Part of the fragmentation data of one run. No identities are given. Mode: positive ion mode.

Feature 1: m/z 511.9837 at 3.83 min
```
[89.059,1000]
[133.087,960]
[177.114,608]
[215.127,320]
[155.100,277]
[124.079,261]
[166.092,261]
[221.141,223]
[199.125,195]
[102.067,193]
[243.148,166]
[80.052,146]
[188.102,124]
[197.118,111]
[479.269,88]
[497.286,88]
[168.108,85]
[116.953,72]
[146.093,71]
[232.140,71]
[435.240,66]
[117.092,63]
```

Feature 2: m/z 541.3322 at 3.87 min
```
[215.127,1000]
[133.085,860]
[89.059,833]
[177.111,744]
[144.078,345]
[188.103,343]
[102.067,327]
[199.130,278]
[216.134,278]
[221.138,247]
[124.081,180]
[103.038,163]
[232.131,163]
[243.155,151]
[303.176,151]
[155.098,136]
[107.072,134]
[210.117,134]
[347.206,134]
[259.152,131]
[301.848,131]
[80.056,125]
```

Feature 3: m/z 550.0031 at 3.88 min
```
[177.111,1000]
[89.059,957]
[133.085,916]
[155.099,379]
[124.082,312]
[102.068,237]
[243.151,231]
[80.056,203]
[87.043,183]
[221.137,171]
[199.123,141]
[190.121,133]
[146.094,120]
[547.293,111]
[168.105,105]
[175.095,90]
[166.090,88]
[415.245,83]
[188.103,80]
[134.085,76]
[327.201,76]
[547.348,76]
```

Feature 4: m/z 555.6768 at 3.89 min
```
[89.058,1000]
[133.085,733]
[177.113,621]
[124.082,353]
[188.102,289]
[215.129,249]
[155.097,230]
[221.138,214]
[210.116,190]
[168.107,188]
[102.067,186]
[243.153,158]
[178.112,138]
[232.127,138]
[131.068,114]
[146.093,114]
[337.194,114]
[142.091,108]
[359.234,106]
[144.074,104]
[303.186,102]
[207.055,100]
```

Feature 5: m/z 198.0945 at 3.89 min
```
[180.086,1000]
[198.094,832]
[181.088,114]
[75.915,98]
[151.109,75]
[176.994,75]
[125.014,59]
[101.022,52]
```

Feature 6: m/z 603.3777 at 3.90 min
```
[215.128,1000]
[603.379,277]
[585.349,216]
[567.344,169]
[259.153,121]
[216.131,120]
[197.122,105]
[177.116,92]
[303.185,85]
[90.060,84]
[133.086,83]
[304.184,79]
[89.059,67]
[601.671,62]
[601.332,51]
[568.346,50]
[241.142,45]
[586.347,36]
[87.042,35]
[600.003,33]
[600.314,33]
[347.202,31]
```

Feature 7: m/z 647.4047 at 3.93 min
```
[215.127,1000]
[647.402,238]
[259.152,171]
[216.132,158]
[133.085,125]
[89.060,117]
[629.377,107]
[303.180,96]
[391.236,83]
[611.368,82]
[630.377,80]
[612.365,70]
[479.284,50]
[347.208,41]
[197.117,40]
[87.043,34]
[177.114,32]
[125.094,31]
[221.138,31]
[171.101,31]
[199.126,31]
[436.262,30]
```

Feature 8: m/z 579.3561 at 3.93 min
```
[133.085,1000]
[177.112,840]
[89.058,443]
[80.055,316]
[199.126,280]
[221.137,272]
[131.069,269]
[102.067,232]
[577.315,212]
[155.098,203]
[243.154,198]
[146.095,151]
[265.162,142]
[124.081,134]
[219.130,122]
[168.108,102]
[474.581,91]
[211.153,85]
[254.143,83]
[217.105,80]
[167.147,76]
[295.165,73]
```

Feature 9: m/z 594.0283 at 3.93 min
```
[177.112,1000]
[89.058,932]
[133.086,888]
[221.140,672]
[155.100,597]
[265.167,393]
[199.123,338]
[87.043,335]
[344.175,277]
[90.061,261]
[124.081,201]
[309.186,190]
[591.312,190]
[592.318,157]
[232.126,155]
[131.070,152]
[134.090,145]
[437.227,145]
[103.035,142]
[395.229,135]
[466.238,129]
[283.168,127]
```

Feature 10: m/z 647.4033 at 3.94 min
```
[215.127,1000]
[303.180,280]
[647.405,220]
[133.088,201]
[259.153,182]
[629.379,131]
[89.060,118]
[216.134,110]
[630.374,92]
[611.360,78]
[463.251,74]
[117.092,53]
[197.118,48]
[260.184,40]
[347.214,33]
[432.039,33]
[545.223,33]
[572.248,32]
```

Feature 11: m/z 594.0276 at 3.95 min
```
[133.086,1000]
[177.112,578]
[89.059,529]
[87.043,306]
[155.099,297]
[299.173,245]
[166.092,230]
[591.334,230]
[591.300,221]
[243.155,210]
[199.133,199]
[221.136,188]
[279.815,185]
[80.054,163]
[124.083,150]
[90.063,130]
[254.145,123]
[221.788,118]
[210.113,116]
[222.166,114]
[273.126,107]
[415.227,107]
```

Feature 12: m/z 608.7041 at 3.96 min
```
[133.085,1000]
[177.112,954]
[89.059,783]
[180.100,506]
[87.044,422]
[155.100,391]
[309.191,326]
[303.167,307]
[221.137,295]
[266.174,236]
[124.081,199]
[486.267,174]
[117.090,155]
[581.786,152]
[232.127,143]
[411.190,143]
[241.138,140]
[295.691,140]
[471.798,137]
[168.101,134]
[327.203,134]
[243.150,130]
```

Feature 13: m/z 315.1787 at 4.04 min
```
[315.180,1000]
[212.204,421]
[229.134,265]
[271.141,223]
[257.132,194]
[299.140,142]
[157.098,133]
[289.137,133]
[213.204,123]
[225.116,120]
[91.056,100]
[291.105,100]
[122.950,97]
[227.152,97]
[229.203,97]
[150.056,91]
[203.014,91]
[214.105,91]
[137.096,84]
[186.032,84]
[265.157,81]
[266.914,81]
```

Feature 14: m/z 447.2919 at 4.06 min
```
[447.291,1000]
[428.317,799]
[429.318,305]
[430.320,53]
[128.071,42]
[133.088,40]
[127.109,35]
[411.287,30]
[445.238,29]
[377.281,26]
```

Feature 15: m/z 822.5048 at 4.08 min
```
[822.513,1000]
[215.126,571]
[303.178,365]
[133.090,173]
[89.061,155]
[216.129,149]
[259.158,117]
[273.170,117]
[90.061,112]
[347.210,109]
[723.434,107]
[321.091,104]
[304.187,101]
[179.099,99]
[347.250,99]
[551.340,99]
[407.153,96]
[724.460,96]
[188.153,91]
[756.407,91]
[177.109,85]
[203.080,85]
```

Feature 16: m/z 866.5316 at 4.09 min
```
[215.128,1000]
[866.522,556]
[133.084,307]
[303.180,264]
[355.263,249]
[259.158,246]
[87.043,164]
[189.113,143]
[656.327,143]
[783.342,140]
[849.518,134]
[863.303,115]
[241.090,112]
[602.705,106]
[197.131,103]
[535.738,103]
[618.163,103]
[747.813,100]
[207.111,97]
[851.558,97]
[184.046,94]
[411.196,94]
```

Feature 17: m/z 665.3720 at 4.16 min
```
[665.369,1000]
[230.148,74]
[89.061,52]
[298.177,49]
[662.408,48]
[219.126,47]
[102.066,46]
[460.251,45]
[382.131,43]
[357.213,36]
[650.023,36]
[218.065,34]
[163.026,32]
[223.151,31]
[663.389,31]
[336.133,30]
[532.166,30]
[315.141,28]
[164.155,28]
[175.027,28]
[339.179,28]
[361.721,28]
```

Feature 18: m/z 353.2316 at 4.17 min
```
[353.229,1000]
[143.107,81]
[131.085,75]
[133.099,72]
[145.102,72]
[179.142,62]
[305.122,62]
[247.171,58]
[125.029,48]
[209.063,47]
[267.124,47]
[177.066,46]
[293.135,46]
[317.219,46]
[119.083,42]
[294.195,42]
[165.080,41]
[171.106,41]
[281.870,41]
[305.175,41]
[156.010,39]
[351.216,39]
```

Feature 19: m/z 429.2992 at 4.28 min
```
[429.302,1000]
[411.291,847]
[427.201,601]
[393.278,487]
[414.340,225]
[271.177,207]
[95.086,204]
[185.130,192]
[235.132,192]
[169.099,186]
[287.198,156]
[412.293,132]
[221.140,123]
[374.729,123]
[197.129,120]
[127.103,111]
[81.068,108]
[134.093,108]
[190.849,108]
[249.167,108]
[279.208,108]
[208.124,105]
```

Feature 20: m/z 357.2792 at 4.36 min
```
[357.281,1000]
[163.148,176]
[161.134,138]
[159.116,136]
[235.167,134]
[95.086,127]
[195.137,119]
[203.178,108]
[147.117,106]
[183.114,91]
[201.154,89]
[317.688,87]
[145.109,83]
[96.088,81]
[121.101,79]
[302.098,76]
[119.083,72]
[157.087,70]
[174.100,70]
[181.124,70]
[269.105,70]
[134.097,68]
```

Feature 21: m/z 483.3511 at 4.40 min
```
[117.090,1000]
[483.356,389]
[184.072,336]
[233.182,295]
[175.130,260]
[104.106,216]
[309.231,178]
[99.083,170]
[225.144,146]
[177.116,135]
[127.115,126]
[381.246,105]
[481.735,105]
[481.316,102]
[233.032,99]
[425.315,99]
[429.316,99]
[124.999,94]
[286.143,94]
[342.692,94]
[211.219,91]
[269.119,91]
```

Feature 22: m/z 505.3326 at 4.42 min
```
[505.333,1000]
[191.145,47]
[147.120,46]
[179.004,35]
[109.061,28]
[105.069,26]
[97.061,26]
[117.075,26]
[393.206,26]
[407.300,26]
[168.090,25]
[185.103,25]
[419.105,25]
[474.788,25]
[247.159,24]
[256.155,24]
[386.698,24]
[479.239,24]
[148.041,23]
[211.151,23]
[206.133,23]
[500.277,22]
```

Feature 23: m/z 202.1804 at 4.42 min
```
[202.182,1000]
[174.184,553]
[156.176,194]
[184.165,138]
[118.918,64]
[124.088,57]
[174.141,57]
[178.954,40]
[184.876,32]
[183.173,30]
```

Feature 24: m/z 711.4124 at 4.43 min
```
[711.417,1000]
[429.120,109]
[89.058,58]
[708.466,57]
[708.368,51]
[367.182,43]
[465.233,42]
[143.102,39]
[197.168,39]
[397.278,39]
[219.104,37]
[583.234,37]
[498.136,36]
[514.234,35]
[453.180,32]
[314.045,31]
[462.161,31]
[482.174,31]
[274.238,30]
[331.226,30]
[424.130,29]
[473.290,29]
```

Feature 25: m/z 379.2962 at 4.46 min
```
[379.298,1000]
[361.286,916]
[245.191,140]
[362.281,130]
[344.264,126]
[363.288,114]
[321.166,93]
[319.154,84]
[273.188,72]
[133.096,71]
[149.093,65]
[345.260,64]
[261.150,63]
[361.248,62]
[203.144,59]
[273.167,58]
[290.214,58]
[85.063,56]
[139.075,54]
[308.235,54]
[185.090,52]
[83.050,48]
```

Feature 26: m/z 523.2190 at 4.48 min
```
[523.217,1000]
[463.195,200]
[403.176,154]
[237.153,128]
[464.195,105]
[204.082,103]
[273.100,97]
[521.239,97]
[397.271,95]
[202.099,92]
[383.183,90]
[177.115,87]
[521.319,87]
[133.103,85]
[227.161,82]
[263.208,82]
[373.186,82]
[425.366,82]
[470.326,82]
[520.337,82]
[405.871,79]
[458.990,79]
```

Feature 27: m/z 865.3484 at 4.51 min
```
[865.352,1000]
[215.040,187]
[237.075,165]
[430.122,131]
[760.439,131]
[653.247,128]
[645.412,125]
[465.237,112]
[371.220,106]
[863.458,106]
[246.047,103]
[672.279,103]
[467.231,97]
[465.177,93]
[669.217,93]
[695.419,93]
[861.397,93]
[133.087,90]
[193.053,90]
[411.185,90]
[591.627,90]
[793.344,90]
```

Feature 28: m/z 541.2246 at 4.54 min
```
[541.230,1000]
[133.085,305]
[461.255,210]
[481.200,204]
[539.262,204]
[219.132,174]
[144.083,165]
[539.196,159]
[155.097,146]
[361.172,143]
[295.245,140]
[426.749,140]
[215.128,137]
[505.287,131]
[89.060,116]
[202.145,116]
[402.185,113]
[539.347,113]
[126.021,110]
[173.078,110]
[221.105,104]
[93.069,101]
```

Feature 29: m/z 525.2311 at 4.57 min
```
[525.227,1000]
[465.207,186]
[161.134,122]
[523.272,117]
[109.099,97]
[145.098,97]
[405.184,88]
[124.083,86]
[146.102,85]
[471.340,83]
[264.175,81]
[523.224,81]
[239.176,77]
[203.139,74]
[218.157,74]
[407.110,72]
[330.974,68]
[523.318,68]
[330.193,67]
[345.165,67]
[273.178,65]
[89.058,63]
```

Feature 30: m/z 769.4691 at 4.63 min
```
[367.227,1000]
[385.238,693]
[386.243,275]
[368.230,260]
[349.216,184]
[321.220,139]
[369.236,75]
[199.106,65]
[189.125,60]
[322.224,59]
[383.175,57]
[331.209,55]
[233.146,53]
[253.163,53]
[121.063,51]
[173.131,47]
[136.084,43]
[197.103,42]
[339.230,42]
[257.192,40]
[350.208,39]
[385.180,38]
```

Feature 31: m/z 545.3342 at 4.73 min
```
[543.302,1000]
[526.392,902]
[542.275,880]
[311.181,674]
[542.331,576]
[291.202,565]
[175.146,522]
[422.242,522]
[420.231,500]
[423.247,489]
[542.239,467]
[542.942,456]
[245.150,445]
[543.346,435]
[119.085,424]
[225.181,424]
[407.216,413]
[525.328,413]
[134.070,391]
[312.195,380]
[129.101,369]
[243.174,369]
```

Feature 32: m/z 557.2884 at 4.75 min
```
[557.294,1000]
[117.093,239]
[131.068,177]
[133.089,140]
[555.230,111]
[89.061,108]
[265.170,79]
[435.239,76]
[247.149,72]
[541.402,72]
[444.207,69]
[189.044,67]
[133.051,66]
[151.098,66]
[233.168,66]
[457.038,66]
[175.141,64]
[471.462,64]
[155.101,62]
[357.151,62]
[349.241,61]
[134.088,59]
```

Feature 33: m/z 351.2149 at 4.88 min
```
[351.214,1000]
[171.138,930]
[317.199,122]
[172.142,80]
[141.032,74]
[207.122,57]
[215.179,54]
[299.236,45]
[247.130,44]
[213.112,43]
[322.124,41]
[223.088,40]
[313.219,40]
[169.157,34]
[177.010,34]
[300.138,34]
[289.104,31]
[292.129,31]
[331.297,31]
[335.212,31]
[349.203,31]
[306.153,30]
```

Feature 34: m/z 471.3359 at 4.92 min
```
[171.138,1000]
[453.306,175]
[172.141,96]
[454.312,47]
[133.086,42]
[471.337,33]
```

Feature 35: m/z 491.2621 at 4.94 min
```
[491.260,1000]
[489.265,895]
[171.138,36]
[489.342,33]
[289.176,31]
[488.280,31]
[329.224,30]
```

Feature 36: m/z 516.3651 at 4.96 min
```
[171.138,1000]
[514.358,218]
[497.331,174]
[172.142,111]
[89.059,48]
[498.335,47]
[133.085,44]
```

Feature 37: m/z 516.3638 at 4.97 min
```
[171.138,1000]
[514.359,225]
[497.333,175]
[172.141,104]
[498.336,48]
[133.086,44]
[89.059,43]
```

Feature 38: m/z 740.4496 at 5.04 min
```
[740.449,1000]
[171.137,35]
[595.334,29]
[172.143,20]
[736.498,16]
```

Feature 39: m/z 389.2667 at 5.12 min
```
[371.257,1000]
[325.251,694]
[353.247,308]
[147.117,197]
[372.264,196]
[326.255,149]
[389.264,117]
[145.100,108]
[149.130,98]
[119.087,92]
[307.244,86]
[335.233,81]
[161.134,76]
[133.100,71]
[197.133,68]
[213.165,66]
[211.144,50]
[231.175,47]
[199.146,46]
[146.103,46]
[183.118,44]
[185.131,42]
```

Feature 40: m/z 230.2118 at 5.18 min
```
[230.213,1000]
[202.216,509]
[212.202,307]
[197.156,146]
[184.209,132]
[203.222,73]
[97.067,43]
[193.125,43]
[215.166,41]
[158.073,36]
[179.138,32]
[95.084,31]
[185.207,31]
[161.133,28]
[213.208,27]
[221.068,27]
```

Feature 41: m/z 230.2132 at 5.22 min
```
[202.217,1000]
[230.211,813]
[212.204,258]
[184.207,85]
[213.202,83]
[200.840,58]
[185.215,56]
[209.152,54]
[203.220,34]
```

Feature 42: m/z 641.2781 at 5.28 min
```
[641.281,1000]
[639.296,341]
[581.262,129]
[579.273,104]
[199.149,102]
[259.169,84]
[580.291,64]
[200.154,60]
[521.231,60]
[131.087,53]
[143.084,51]
[157.103,42]
[357.144,41]
[519.269,41]
[582.265,38]
[401.193,38]
[461.231,37]
[129.067,35]
[137.097,33]
[177.116,33]
[145.099,30]
[133.101,29]
```

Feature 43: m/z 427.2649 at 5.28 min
```
[285.245,1000]
[286.243,217]
[427.271,153]
[365.210,126]
[254.245,100]
[216.065,95]
[409.260,85]
[231.219,61]
[287.241,59]
[408.254,59]
[409.355,51]
[147.114,50]
[424.331,50]
[121.101,45]
[282.873,42]
[261.190,41]
[175.111,40]
[95.083,38]
[292.198,38]
[151.114,37]
[183.029,37]
[244.130,37]
```

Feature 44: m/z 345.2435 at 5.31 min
```
[345.244,1000]
[97.063,396]
[325.251,228]
[343.210,187]
[109.064,149]
[223.169,149]
[165.089,144]
[135.117,141]
[253.200,119]
[95.017,108]
[269.185,103]
[145.102,95]
[121.112,92]
[151.094,92]
[159.043,92]
[159.118,92]
[237.184,87]
[292.213,79]
[299.243,79]
[343.156,76]
[153.123,73]
[119.086,68]
```

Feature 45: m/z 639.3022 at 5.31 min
```
[639.299,1000]
[199.149,510]
[579.277,266]
[559.282,222]
[581.255,208]
[257.190,158]
[185.153,149]
[200.153,137]
[345.211,127]
[519.250,119]
[582.295,108]
[637.272,108]
[143.085,106]
[133.082,101]
[560.273,100]
[319.189,98]
[157.101,96]
[327.200,95]
[187.152,91]
[259.167,90]
[581.300,90]
[91.052,85]
```

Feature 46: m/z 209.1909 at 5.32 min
```
[209.192,1000]
[149.131,369]
[179.107,369]
[191.179,356]
[112.129,147]
[125.095,142]
[81.069,138]
[95.084,138]
[167.037,138]
[97.068,133]
[107.082,129]
[85.066,120]
[111.079,120]
[111.114,107]
[140.116,107]
[167.105,107]
[121.092,98]
[192.175,98]
[150.066,80]
```

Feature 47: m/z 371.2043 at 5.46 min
```
[371.207,1000]
[185.030,37]
[249.188,35]
[148.095,33]
[284.103,32]
[369.139,32]
[245.946,31]
[91.057,30]
[311.229,28]
[345.177,27]
[190.980,27]
[268.262,26]
[345.205,25]
[346.231,25]
[162.133,24]
[199.095,24]
[235.184,24]
[187.152,22]
[213.173,22]
[369.333,22]
[134.100,21]
[355.267,21]
```

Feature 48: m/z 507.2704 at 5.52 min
```
[507.275,1000]
[313.272,177]
[195.002,175]
[429.319,136]
[459.172,127]
[435.150,115]
[337.280,104]
[269.042,79]
[81.067,77]
[176.993,77]
[199.131,71]
[498.836,71]
[89.057,69]
[314.274,65]
[189.151,63]
[228.193,63]
[133.088,61]
[415.778,60]
[473.268,57]
[171.138,55]
[447.324,55]
[353.268,53]
```

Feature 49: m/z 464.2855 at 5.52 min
```
[464.282,1000]
[313.272,536]
[155.009,338]
[81.069,238]
[339.277,208]
[435.141,200]
[462.262,163]
[419.212,161]
[133.102,149]
[175.147,149]
[367.335,147]
[393.239,147]
[417.147,145]
[261.241,138]
[436.164,135]
[186.132,121]
[418.147,114]
[442.153,114]
[215.186,110]
[227.183,110]
[163.150,107]
[202.168,107]
```

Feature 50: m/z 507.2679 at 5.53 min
```
[507.265,1000]
[427.283,161]
[149.131,156]
[95.084,153]
[504.200,153]
[313.278,147]
[440.155,147]
[269.037,144]
[329.169,144]
[176.993,138]
[505.243,135]
[179.002,133]
[435.149,127]
[449.253,121]
[505.339,118]
[144.088,115]
[314.280,112]
[429.322,112]
[205.162,109]
[117.068,107]
[171.137,104]
[325.280,104]
```

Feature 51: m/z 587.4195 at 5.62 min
```
[199.169,1000]
[569.390,167]
[587.419,132]
[200.173,127]
[89.059,51]
[133.086,49]
[570.392,47]
```

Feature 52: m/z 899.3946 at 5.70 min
```
[899.390,1000]
[897.413,357]
[337.214,127]
[181.098,121]
[820.607,106]
[839.362,104]
[821.601,79]
[159.111,78]
[199.142,68]
[657.362,68]
[837.365,67]
[172.119,62]
[313.279,61]
[838.401,58]
[183.117,51]
[195.118,50]
[895.439,50]
[131.074,49]
[464.297,49]
[779.360,49]
[179.097,47]
[295.211,47]
```

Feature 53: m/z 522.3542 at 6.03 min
```
[203.182,1000]
[522.361,874]
[184.073,786]
[465.250,406]
[463.268,380]
[147.116,242]
[204.182,237]
[443.264,194]
[89.061,185]
[133.089,174]
[343.233,160]
[104.104,137]
[403.248,137]
[464.267,125]
[444.263,115]
[345.201,109]
[201.163,89]
[383.241,88]
[117.069,82]
[323.219,80]
[165.088,75]
[114.091,74]
```

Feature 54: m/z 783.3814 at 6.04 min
```
[783.383,1000]
[781.398,757]
[721.372,241]
[483.271,160]
[723.349,154]
[603.333,118]
[423.251,115]
[661.352,115]
[133.087,112]
[724.368,108]
[780.386,100]
[779.379,94]
[481.289,92]
[229.144,74]
[543.281,72]
[601.334,66]
[227.178,64]
[352.246,62]
[541.307,59]
[722.379,57]
[211.148,54]
[663.345,54]
```

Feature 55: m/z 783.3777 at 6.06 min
```
[783.378,1000]
[781.401,599]
[723.357,162]
[721.370,133]
[131.083,86]
[541.313,86]
[483.281,81]
[603.307,65]
[601.335,64]
[185.129,63]
[543.285,63]
[661.349,58]
[780.391,58]
[779.464,57]
[87.046,54]
[663.334,52]
[133.085,50]
[177.111,48]
[602.333,46]
[213.163,44]
[117.071,42]
[722.365,41]
```

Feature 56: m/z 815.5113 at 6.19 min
```
[227.201,1000]
[813.012,210]
[133.085,190]
[813.515,188]
[228.205,138]
[89.059,128]
[177.113,110]
[221.139,60]
[291.232,51]
[359.280,39]
[811.534,34]
[247.207,32]
```

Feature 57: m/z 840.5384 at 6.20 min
```
[840.539,1000]
[837.506,61]
[838.012,47]
[227.201,35]
[838.512,34]
[836.590,26]
[133.086,24]
[639.360,19]
[228.204,16]
[89.060,14]
[837.577,12]
```

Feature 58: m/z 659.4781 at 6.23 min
```
[227.201,1000]
[659.476,176]
[228.204,150]
[641.446,113]
[133.086,75]
[89.059,66]
[177.113,44]
[642.450,43]
```

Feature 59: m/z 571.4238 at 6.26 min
```
[227.201,1000]
[228.204,169]
[553.395,150]
[571.426,77]
[554.398,48]
[89.059,47]
[133.085,44]
```

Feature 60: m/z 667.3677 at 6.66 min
```
[667.367,1000]
[665.395,276]
[607.342,269]
[547.319,226]
[325.278,148]
[227.200,136]
[427.281,116]
[487.309,116]
[664.443,55]
[605.357,50]
[177.112,48]
[608.353,43]
[367.264,39]
[189.161,39]
[488.305,37]
[664.384,37]
[221.138,36]
[606.359,36]
[548.337,35]
[105.069,32]
[133.087,32]
[307.271,31]
```

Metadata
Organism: Homo sapiens
Acquired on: maXis
Study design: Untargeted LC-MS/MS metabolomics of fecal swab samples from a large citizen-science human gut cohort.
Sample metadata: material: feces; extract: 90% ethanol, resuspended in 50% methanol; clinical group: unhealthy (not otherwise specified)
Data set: AmericanGut3K dataset
Keywords: Fecal
